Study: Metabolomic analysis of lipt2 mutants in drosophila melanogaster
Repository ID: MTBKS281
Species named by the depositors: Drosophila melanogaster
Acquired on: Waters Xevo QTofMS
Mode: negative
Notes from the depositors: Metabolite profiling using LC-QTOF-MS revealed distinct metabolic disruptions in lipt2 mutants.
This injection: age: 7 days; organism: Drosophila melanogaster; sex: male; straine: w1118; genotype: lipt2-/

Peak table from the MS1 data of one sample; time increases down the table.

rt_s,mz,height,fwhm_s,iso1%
5,70.948,1.8e1,5,-
5,143.981,6.1e0,4,-
8,125.043,6.1e0,3,-
9,172.827,6.1e0,6,-
9,299.004,4.1e0,4,-
10,92.928,7.1e0,5,-
10,181.066,9.1e0,10,-
11,92.932,6.1e0,8,-
12,158.985,2.2e1,6,-
13,240.968,1.4e1,6,-
13,112.985,8.1e0,4,-
15,158.990,2.7e1,15,-
15,134.940,1.4e1,13,-
15,74.942,3.0e0,4,-
16,202.989,1.7e1,5,-
16,217.999,7.1e0,3,-
17,188.977,3.0e0,8,-
17,238.992,7.1e0,5,-
17,200.092,5.1e0,10,-
19,242.960,1.2e1,5,-
19,89.025,4.1e0,11,-
21,168.840,6.1e0,4,-
21,72.942,1.7e1,19,-
24,89.025,4.1e0,11,-
24,314.972,3.0e0,8,-
24,108.901,1.5e1,23,-
24,200.100,7.1e0,7,-
25,202.990,1.7e1,10,-
25,120.929,7.1e0,8,-
25,114.055,6.1e0,4,-
28,116.929,1.5e1,6,-
28,89.020,4.1e0,3,-
28,112.893,4.1e0,9,-
30,70.946,1.7e1,8,-
30,200.094,1.1e1,7,-
33,181.069,1.5e1,8,-
34,112.986,1.6e1,15,-
34,119.034,1.3e1,12,-
34,608.858,4.1e0,3,-
35,118.970,1.9e1,6,-
35,224.977,2.0e1,7,-
35,312.926,1.3e1,6,-
35,676.842,3.8e0,3,-
36,714.892,1.7e1,5,-
36,143.974,1.5e1,8,-
36,144.972,1.3e1,6,-
36,715.857,3.6e0,5,-
37,600.938,2.7e1,6,-
37,548.898,2.6e1,4,-
37,810.887,1.9e1,6,-
37,144.975,1.4e1,6,-
37,229.062,9.9e0,6,-
37,470.987,6.1e0,5,-
37,307.982,4.1e0,6,-
38,227.097,2.9e1,6,-
38,243.075,2.9e1,4,-
38,632.909,2.7e1,5,-
38,410.896,1.2e1,9,-
38,631.920,7.8e0,5,-
38,533.066,1.4e1,6,-
38,452.915,1.3e1,4,-
39,274.020,2.7e1,4,-
39,469.983,2.3e1,6,-
39,350.157,2.3e1,6,-
39,372.003,2.3e1,3,-
39,494.948,1.6e1,3,-
39,432.007,1.3e1,4,-
39,102.954,6.1e0,6,-
40,131.081,2.7e1,6,-
40,366.130,2.7e1,5,-
40,625.027,7.1e0,4,-
40,515.019,4.1e0,6,-
40,348.086,1.9e1,6,-
41,227.991,2.2e1,5,-
41,109.041,8.1e0,6,-
42,227.997,2.1e1,6,-
42,176.980,1.1e1,5,-
43,297.061,2.3e1,5,-
43,203.102,6.1e0,4,-
44,309.132,1.5e1,4,-
44,102.059,1.3e1,6,-
45,499.054,2.9e1,3,-
45,79.958,1.6e1,4,-
45,429.104,1.2e1,4,-
45,250.019,8.7e0,4,-
46,220.119,2.5e1,3,-
46,326.131,1.6e1,6,-
46,107.035,5.1e0,4,-
47,240.086,1.4e1,4,-
47,85.030,1.6e1,4,-
48,162.046,2.4e1,6,-
49,534.139,1.7e1,4,-
49,100.043,7.1e0,4,-
50,754.229,2.2e1,4,-
50,446.153,2.0e1,4,-
51,185.020,1.3e1,4,-
52,732.234,1.9e1,4,-
52,724.210,1.3e1,5,-
52,196.066,1.2e1,4,-
53,71.016,2.6e1,5,-
53,702.196,2.6e1,4,-
53,711.223,2.3e1,4,-
53,177.035,2.0e1,4,-
53,439.100,6.1e0,4,-
54,884.264,2.0e1,4,-
54,213.019,1.6e1,4,-
54,905.240,8.0e0,6,-
54,213.939,1.3e1,8,-
55,162.044,5.1e0,4,-
56,173.012,1.6e1,6,-
57,72.944,2.8e1,5,-
57,220.036,1.5e1,6,-
57,187.010,1.3e1,4,-
57,216.921,5.1e0,10,-
57,108.900,1.2e1,10,-
57,237.985,1.2e1,8,-
57,153.087,7.1e0,5,-
57,340.046,6.1e0,6,-
59,202.026,1.1e1,4,-
59,134.939,7.8e0,5,-
59,564.183,7.1e0,4,-
59,128.960,1.2e1,11,-
59,200.094,1.1e1,5,-
59,102.960,4.1e0,6,-
61,118.971,7.4e0,6,-
61,352.957,6.1e0,6,-
61,156.103,4.5e0,10,-
62,176.980,7.0e0,5,-
63,181.066,1.4e1,5,-
64,665.204,1.7e1,9,-
64,89.025,9.1e0,4,-
64,102.957,8.1e0,6,-
64,242.961,5.1e0,7,-
65,111.019,2.5e1,6,-
66,200.099,1.6e1,10,-
66,116.926,1.2e1,13,-
66,179.056,1.1e1,6,-
66,240.967,2.1e1,5,-
66,110.897,1.9e1,3,-
66,154.060,1.4e1,8,-
66,376.097,1.1e1,4,-
66,246.027,1.1e1,7,-
67,72.942,2.2e1,7,-
67,187.010,1.2e1,6,-
67,134.943,1.2e1,18,-
67,181.072,1.0e1,3,-
68,110.902,1.6e1,9,-
68,172.828,7.1e0,6,-
69,116.970,1.6e1,7,-
69,168.834,5.1e0,8,-
70,74.941,7.1e0,6,-
70,238.994,7.1e0,5,-
70,108.903,2.2e1,14,-
70,174.829,5.8e0,4,-
71,132.945,2.5e1,40,-
71,223.970,3.0e0,5,-
72,72.945,2.4e1,12,-
72,160.930,6.9e0,8,-
72,120.930,6.1e0,9,-
72,194.948,4.4e0,8,-
72,159.941,3.0e0,7,-
73,89.023,7.1e0,7,-
73,186.013,3.0e0,6,-
73,70.947,2.9e1,13,-
73,110.897,1.3e1,18,-
74,142.020,1.1e1,6,-
75,135.030,2.2e1,4,-
75,94.927,7.1e0,3,-
75,116.974,2.2e1,21,-
75,71.015,4.1e0,4,-
76,112.988,1.4e1,20,-
76,156.099,6.1e0,4,-
77,73.032,2.0e0,7,-
77,192.962,1.0e1,6,-
79,60.017,6.1e0,6,-
80,148.045,5.1e0,6,-
80,70.944,1.4e1,7,-
80,125.035,5.6e0,6,-
81,119.035,1.1e1,6,-
81,124.003,9.1e0,11,-
82,202.987,1.6e1,4,-
82,108.901,1.4e1,6,-
82,377.084,3.8e0,4,-
84,299.001,5.1e0,3,-
84,96.967,3.0e0,6,-
85,128.962,1.3e1,7,-
85,240.961,8.1e0,4,-
85,157.994,1.7e1,8,-
85,70.948,1.4e1,4,-
86,120.929,7.1e0,13,-
86,144.976,7.1e0,4,-
87,94.929,2.0e0,6,-
87,101.028,4.1e0,8,-
87,134.900,3.0e0,6,-
88,220.032,2.7e1,4,-
89,158.992,2.4e1,8,-
89,132.948,1.9e1,8,-
89,114.052,6.1e0,4,-
92,151.031,9.8e0,7,-
93,135.032,7.1e0,10,-
